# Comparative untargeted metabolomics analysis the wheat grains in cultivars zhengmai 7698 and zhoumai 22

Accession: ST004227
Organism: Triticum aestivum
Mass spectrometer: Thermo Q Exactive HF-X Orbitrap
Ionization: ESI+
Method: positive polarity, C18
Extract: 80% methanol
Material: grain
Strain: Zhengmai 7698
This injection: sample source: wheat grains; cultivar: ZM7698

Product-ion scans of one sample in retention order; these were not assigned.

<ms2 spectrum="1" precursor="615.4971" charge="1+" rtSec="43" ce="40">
<x>55.055 67.055 81.070 93.070 113.978 300.976 615.495</x>
<rel>3 7 5 6 4 6 100</rel>
</ms2>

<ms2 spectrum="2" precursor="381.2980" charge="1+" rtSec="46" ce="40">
<x>73.970 101.030 125.064 157.886 160.160 230.899 381.300</x>
<rel>7 8 9 7 8 9 100</rel>
</ms2>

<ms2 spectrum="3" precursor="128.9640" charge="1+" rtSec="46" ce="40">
<x>53.875 54.009 54.966 81.142 91.455 96.938</x>
<rel>62 66 85 75 66 100</rel>
</ms2>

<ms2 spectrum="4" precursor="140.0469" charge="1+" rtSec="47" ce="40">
<x>52.005 97.029 125.024 130.982 140.047</x>
<rel>30 40 100 39 99</rel>
</ms2>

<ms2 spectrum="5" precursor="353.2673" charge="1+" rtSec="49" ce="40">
<x>84.960 93.070 95.085 144.155 208.885 214.939 216.023 240.894 300.944 300.977 320.250 345.160 353.268</x>
<rel>13 10 10 10 11 9 100 10 14 16 12 9 84</rel>
</ms2>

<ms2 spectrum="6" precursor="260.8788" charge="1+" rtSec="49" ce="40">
<x>55.935 59.032 70.066 72.938 84.081 84.960 96.081 98.097 114.091 190.873 191.881 208.884 220.883 220.906 224.877 226.894 236.879 246.232 246.883 247.870 248.877 252.874</x>
<rel>4 2 3 13 3 2 3 100 14 4 2 16 12 4 2 3 3 3 2 2 8 3</rel>
</ms2>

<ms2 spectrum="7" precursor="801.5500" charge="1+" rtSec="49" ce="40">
<x>184.075 300.960 352.970 369.838 521.129</x>
<rel>77 100 59 58 62</rel>
</ms2>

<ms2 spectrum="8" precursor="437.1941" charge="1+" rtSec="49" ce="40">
<x>121.838 300.945 300.985 393.169 437.191</x>
<rel>6 13 9 5 100</rel>
</ms2>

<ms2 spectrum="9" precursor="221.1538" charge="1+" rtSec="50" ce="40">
<x>58.066 74.061 104.107 146.060 148.076 160.076 174.900 192.911 202.895</x>
<rel>100 4 2 3 6 7 3 3 3</rel>
</ms2>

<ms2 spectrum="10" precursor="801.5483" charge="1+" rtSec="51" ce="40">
<x>104.882 262.104 300.969 326.027 464.701 472.097 731.472 801.544</x>
<rel>13 13 18 14 14 17 14 100</rel>
</ms2>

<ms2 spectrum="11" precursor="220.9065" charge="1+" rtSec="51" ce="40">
<x>58.066 74.061 146.060 148.076 160.076 174.901 192.911 202.896 217.997 220.906</x>
<rel>100 4 3 7 7 3 3 3 3 6</rel>
</ms2>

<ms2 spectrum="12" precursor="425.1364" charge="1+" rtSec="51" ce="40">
<x>77.061 190.874 208.883 264.873 300.950 425.138</x>
<rel>18 24 24 21 90 100</rel>
</ms2>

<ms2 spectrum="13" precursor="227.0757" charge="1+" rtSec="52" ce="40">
<x>55.935 90.977 130.982 144.997 167.070 168.925 169.933 183.912 184.970 185.029 185.927 186.935 187.045 196.920 201.923 201.944 203.939 209.928 213.923 217.177 219.934 227.073</x>
<rel>30 11 14 15 7 5 8 100 3 12 6 4 6 6 55 4 9 9 12 10 14 5</rel>
</ms2>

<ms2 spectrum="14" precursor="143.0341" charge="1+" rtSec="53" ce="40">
<x>51.096 51.533 55.521 62.356 84.960 100.395 104.620 115.408 119.101 143.034</x>
<rel>10 12 10 14 100 11 10 12 12 23</rel>
</ms2>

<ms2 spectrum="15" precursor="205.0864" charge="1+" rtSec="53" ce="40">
<x>58.066 108.081 145.967 146.060 159.081 177.957 190.997 191.972</x>
<rel>100 4 3 4 3 4 4 4</rel>
</ms2>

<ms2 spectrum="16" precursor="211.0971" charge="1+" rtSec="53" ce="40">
<x>55.935 57.034 81.034 81.070 84.960 91.055 95.050 95.086 132.980 137.060 148.975 149.961 151.039 164.970 168.926 179.033 181.918 183.066 186.936 193.050 196.921 211.095</x>
<rel>39 54 36 39 79 47 67 54 43 100 36 41 46 85 70 40 50 39 70 55 95 69</rel>
</ms2>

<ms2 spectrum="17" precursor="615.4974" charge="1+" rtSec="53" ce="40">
<x>65.088 67.055 68.999 81.071 159.117 220.058 220.084 615.495</x>
<rel>6 7 6 8 6 17 8 100</rel>
</ms2>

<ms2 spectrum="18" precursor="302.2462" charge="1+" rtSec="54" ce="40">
<x>55.935 63.884 84.960 164.108 220.170 302.247</x>
<rel>3 3 4 12 12 100</rel>
</ms2>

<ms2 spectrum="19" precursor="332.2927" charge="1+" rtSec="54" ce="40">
<x>57.936 84.960 98.024 216.978 300.970 332.292</x>
<rel>19 21 18 17 31 100</rel>
</ms2>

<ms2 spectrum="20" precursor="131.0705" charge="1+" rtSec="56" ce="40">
<x>54.948 55.935 70.959 72.938 73.946 74.953 84.960 88.953 90.948 99.935 102.948 102.969 104.963 105.935 117.946 118.943 123.945</x>
<rel>7 100 13 50 9 7 61 6 24 13 6 14 7 24 23 9 16</rel>
</ms2>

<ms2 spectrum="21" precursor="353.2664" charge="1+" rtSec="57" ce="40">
<x>84.960 189.783 217.970 218.869 300.958 353.268</x>
<rel>19 17 100 24 27 98</rel>
</ms2>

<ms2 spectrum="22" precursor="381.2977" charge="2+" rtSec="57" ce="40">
<x>56.959 58.861 92.090 93.032 98.058 98.777 112.642 136.074 216.254 300.945 300.979 308.807 381.300 620.967</x>
<rel>8 7 8 8 8 8 8 8 85 9 17 14 100 9</rel>
</ms2>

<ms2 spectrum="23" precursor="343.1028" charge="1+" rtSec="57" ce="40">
<x>108.080 115.851 181.050 300.976</x>
<rel>5 6 100 10</rel>
</ms2>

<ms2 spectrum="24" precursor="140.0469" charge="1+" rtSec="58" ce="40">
<x>61.966 80.946 90.950 96.079 125.023 130.982 140.047</x>
<rel>35 41 35 31 100 67 88</rel>
</ms2>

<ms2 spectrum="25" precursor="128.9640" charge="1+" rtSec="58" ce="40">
<x>53.502 62.377 88.901 96.826 96.938</x>
<rel>57 100 70 57 83</rel>
</ms2>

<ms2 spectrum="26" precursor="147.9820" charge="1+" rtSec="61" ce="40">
<x>50.679 54.110 58.980 62.380 100.567 103.939 107.397 126.906 141.568</x>
<rel>75 74 69 100 77 99 73 69 80</rel>
</ms2>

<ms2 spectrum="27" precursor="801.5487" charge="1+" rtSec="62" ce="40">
<x>143.934 207.923 217.124 217.150 217.796 300.971 372.277 521.314 528.327 635.795 784.620 801.547</x>
<rel>14 16 21 100 13 23 18 20 17 17 17 80</rel>
</ms2>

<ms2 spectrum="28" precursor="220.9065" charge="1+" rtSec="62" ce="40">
<x>58.066 74.061 104.107 146.060 148.076 160.076 174.900 192.911 202.895 220.906</x>
<rel>100 4 3 3 7 7 3 3 2 7</rel>
</ms2>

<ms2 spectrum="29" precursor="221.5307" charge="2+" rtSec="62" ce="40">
<x>58.066 59.069 72.938 74.061 90.948 104.107 146.060 148.076 160.076 174.900 175.977 192.912 202.896</x>
<rel>100 3 3 4 2 4 3 6 6 2 2 2 3</rel>
</ms2>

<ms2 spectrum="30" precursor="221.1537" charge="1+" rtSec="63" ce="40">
<x>58.066 74.061 104.107 146.060 148.076 160.076 174.901 192.911 202.895</x>
<rel>100 4 2 3 6 8 3 2 3</rel>
</ms2>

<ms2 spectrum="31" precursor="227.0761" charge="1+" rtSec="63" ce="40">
<x>55.935 90.977 130.982 144.998 167.070 168.925 169.933 181.932 183.912 185.029 185.927 186.936 187.045 196.920 201.923 203.939 209.928 213.923 214.930 216.945 219.934 227.073</x>
<rel>38 8 11 13 6 7 8 4 100 11 6 4 7 8 52 11 12 15 3 9 14 4</rel>
</ms2>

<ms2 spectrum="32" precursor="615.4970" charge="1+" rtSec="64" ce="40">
<x>96.134 300.958 615.494</x>
<rel>7 12 100</rel>
</ms2>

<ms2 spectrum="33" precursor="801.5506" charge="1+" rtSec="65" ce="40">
<x>79.111 86.093 106.916 214.230 214.252 238.979 300.963 440.830 521.308 801.549</x>
<rel>7 7 6 10 100 6 25 7 10 28</rel>
</ms2>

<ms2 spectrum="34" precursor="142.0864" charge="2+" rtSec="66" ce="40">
<x>62.345 68.728 81.848 84.960 104.875 115.024 133.035 193.337 218.455 227.538 237.379 243.519 271.454</x>
<rel>13 9 9 100 9 10 15 11 58 12 9 9 9</rel>
</ms2>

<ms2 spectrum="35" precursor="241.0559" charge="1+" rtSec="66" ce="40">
<x>55.935 84.960 180.027 181.050 183.912 184.941 188.973 196.921 198.037 201.923 202.952 212.936 213.061 216.048 218.947 222.933 223.045 226.032 226.952 227.040 227.938 241.054</x>
<rel>31 12 18 59 74 25 14 13 73 34 19 22 27 14 14 13 43 30 42 15 30 100</rel>
</ms2>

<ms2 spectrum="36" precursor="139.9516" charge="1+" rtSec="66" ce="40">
<x>77.952 97.029 121.941 125.024</x>
<rel>82 39 33 100</rel>
</ms2>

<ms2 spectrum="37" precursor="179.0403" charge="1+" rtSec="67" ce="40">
<x>59.050 59.941 68.983 73.957 84.960 86.993 90.948 91.967 102.969 104.985 105.004 117.982 118.943 119.019 132.979 133.977 135.993 136.953 147.032 147.050 150.990 151.988</x>
<rel>9 7 7 10 8 15 7 8 14 10 17 11 8 8 100 13 9 7 8 9 29 9</rel>
</ms2>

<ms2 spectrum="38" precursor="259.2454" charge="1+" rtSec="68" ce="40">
<x>59.032 68.983 73.047 75.027 84.960 91.058 93.037 162.994 172.978 190.989 191.990 200.973 204.929 212.958 214.938 217.191 218.984 219.985 230.968 240.916 240.953 245.230</x>
<rel>8 5 5 5 6 5 5 8 9 27 5 17 5 6 5 5 100 22 5 7 9 10</rel>
</ms2>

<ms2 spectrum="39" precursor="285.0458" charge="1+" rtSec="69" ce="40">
<x>58.933 84.961 153.055 181.050 190.991 198.040 200.892 229.894 239.042 241.055 242.057 242.960 249.027 256.879 257.878 266.874 267.035 267.870 270.053 270.953 274.944 285.046</x>
<rel>8 4 5 100 5 4 4 4 5 6 9 6 5 11 4 4 12 6 6 9 4 29</rel>
</ms2>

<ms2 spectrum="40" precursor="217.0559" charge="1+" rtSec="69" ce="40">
<x>84.960 96.938 102.971 114.956 114.984 130.979 132.967 138.995 142.950 157.035 158.974 160.961 176.985 177.956 185.029 188.955 192.986 198.942 202.934 203.041 206.966 217.055</x>
<rel>100 3 7 3 2 3 3 3 2 2 12 5 4 4 2 9 4 2 2 4 6 4</rel>
</ms2>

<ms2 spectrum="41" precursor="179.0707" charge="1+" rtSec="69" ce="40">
<x>59.050 59.941 68.983 73.957 84.960 86.993 90.948 91.967 102.969 104.985 105.004 117.983 118.943 119.019 132.979 133.977 135.993 136.953 147.032 147.050 150.990 151.988</x>
<rel>10 8 7 13 10 17 9 10 14 9 19 13 9 7 100 14 10 8 9 11 29 10</rel>
</ms2>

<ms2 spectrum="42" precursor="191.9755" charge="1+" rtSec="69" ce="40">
<x>68.983 84.960 86.993 90.948 100.991 102.969 104.985 105.004 118.943 128.969 132.979 136.953 146.980 146.997 147.051 150.990 161.060 164.991 165.008 174.976 178.958 178.985</x>
<rel>5 16 13 7 6 16 9 17 10 6 100 8 12 7 16 30 5 32 10 14 10 12</rel>
</ms2>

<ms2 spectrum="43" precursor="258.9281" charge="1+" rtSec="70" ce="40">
<x>59.032 68.983 73.047 75.027 77.042 84.960 86.993 91.058 93.037 105.073 162.994 172.978 190.989 200.973 204.928 214.937 218.984 240.915 240.953 244.959 245.230 258.928</x>
<rel>13 5 7 8 7 8 5 10 8 6 8 11 29 19 7 8 100 8 7 8 21 12</rel>
</ms2>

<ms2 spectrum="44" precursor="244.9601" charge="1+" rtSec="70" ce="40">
<x>59.032 68.983 73.047 75.027 77.042 91.058 93.037 174.938 176.934 185.029 186.919 190.989 203.041 204.929 213.026 218.869 220.885 222.939 226.951 230.929 231.036 244.960</x>
<rel>28 13 17 17 22 18 14 11 37 26 11 36 15 78 11 12 16 21 30 13 22 100</rel>
</ms2>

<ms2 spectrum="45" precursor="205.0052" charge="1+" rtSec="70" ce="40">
<x>58.066 68.983 84.960 86.993 101.009 105.004 108.081 129.003 145.035 146.059 147.014 158.923 159.081 162.994 172.978 176.934 177.007 177.025 186.918 187.009 190.989 194.944</x>
<rel>100 4 3 4 3 3 3 3 7 4 3 6 3 4 3 23 2 3 8 3 18 8</rel>
</ms2>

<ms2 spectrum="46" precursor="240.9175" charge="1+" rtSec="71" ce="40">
<x>68.983 84.960 86.993 105.003 180.028 181.050 183.912 184.941 188.973 198.037 202.953 212.936 213.060 216.049 216.967 222.934 223.045 226.032 226.930 226.952 227.040 230.969</x>
<rel>21 22 22 19 23 96 38 44 22 100 21 35 47 17 17 21 78 56 20 88 28 23</rel>
</ms2>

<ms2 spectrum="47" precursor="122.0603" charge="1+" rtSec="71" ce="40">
<x>55.935 59.941 60.939 71.058 75.936 77.952 91.931 92.938 93.936 93.946 94.944 95.049 95.962 105.003 109.941</x>
<rel>9 100 14 5 17 76 10 6 13 14 8 12 8 11 9</rel>
</ms2>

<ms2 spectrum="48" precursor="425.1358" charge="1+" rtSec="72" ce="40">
<x>86.955 112.896 122.925 124.922 158.042 178.025 215.857 215.883 219.254 259.265 272.852 300.967 425.136</x>
<rel>11 13 85 21 10 11 25 100 11 12 14 33 72</rel>
</ms2>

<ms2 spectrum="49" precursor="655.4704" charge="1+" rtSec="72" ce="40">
<x>51.727 62.392 62.462 62.465 68.845 182.511 300.978</x>
<rel>21 21 29 41 20 21 100</rel>
</ms2>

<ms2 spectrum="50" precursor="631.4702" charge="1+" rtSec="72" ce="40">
<x>193.229 300.944 300.981 445.810</x>
<rel>49 51 100 56</rel>
</ms2>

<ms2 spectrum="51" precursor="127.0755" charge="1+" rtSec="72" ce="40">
<x>59.428 62.384 68.983 89.336 106.636 117.040</x>
<rel>25 30 39 33 31 100</rel>
</ms2>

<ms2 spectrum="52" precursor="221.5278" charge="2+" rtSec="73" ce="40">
<x>58.066 59.069 74.061 84.081 104.107 111.081 130.087 148.076 160.075 192.987 193.160 202.971 217.353 300.953</x>
<rel>100 4 5 4 5 3 2 4 6 2 3 2 9 2</rel>
</ms2>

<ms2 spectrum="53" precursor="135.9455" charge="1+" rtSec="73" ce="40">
<x>55.935 59.941 82.998 87.058</x>
<rel>44 100 41 46</rel>
</ms2>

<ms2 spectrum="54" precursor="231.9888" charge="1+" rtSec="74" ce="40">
<x>70.066 112.087 215.114 231.989</x>
<rel>1 1 1 100</rel>
</ms2>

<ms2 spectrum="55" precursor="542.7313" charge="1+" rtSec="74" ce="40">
<x>122.925 206.886 214.049 214.072 290.847</x>
<rel>100 64 3 3 45</rel>
</ms2>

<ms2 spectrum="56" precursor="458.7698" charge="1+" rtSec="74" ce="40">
<x>122.925 206.886 290.847</x>
<rel>100 75 10</rel>
</ms2>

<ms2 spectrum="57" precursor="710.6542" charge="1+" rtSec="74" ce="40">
<x>59.953 122.924 199.044 204.263 206.887 290.847 300.957 312.088 413.275 616.673 680.790</x>
<rel>10 100 10 13 24 67 60 10 11 12 11</rel>
</ms2>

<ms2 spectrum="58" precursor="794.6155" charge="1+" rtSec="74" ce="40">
<x>92.888 122.924 206.885 290.847 300.950 771.153</x>
<rel>23 100 34 84 68 23</rel>
</ms2>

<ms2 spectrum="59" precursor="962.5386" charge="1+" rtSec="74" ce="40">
<x>82.968 87.987 122.925 206.887 290.846 300.874 300.940 300.992 443.083 736.278 815.933</x>
<rel>37 35 89 45 51 43 100 65 39 37 41</rel>
</ms2>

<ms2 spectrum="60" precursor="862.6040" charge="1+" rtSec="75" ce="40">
<x>62.956 81.891 101.045 122.925 211.901 213.820 213.844 263.321 300.979 513.709 583.436 611.336</x>
<rel>7 6 6 11 6 14 100 7 23 6 6 7</rel>
</ms2>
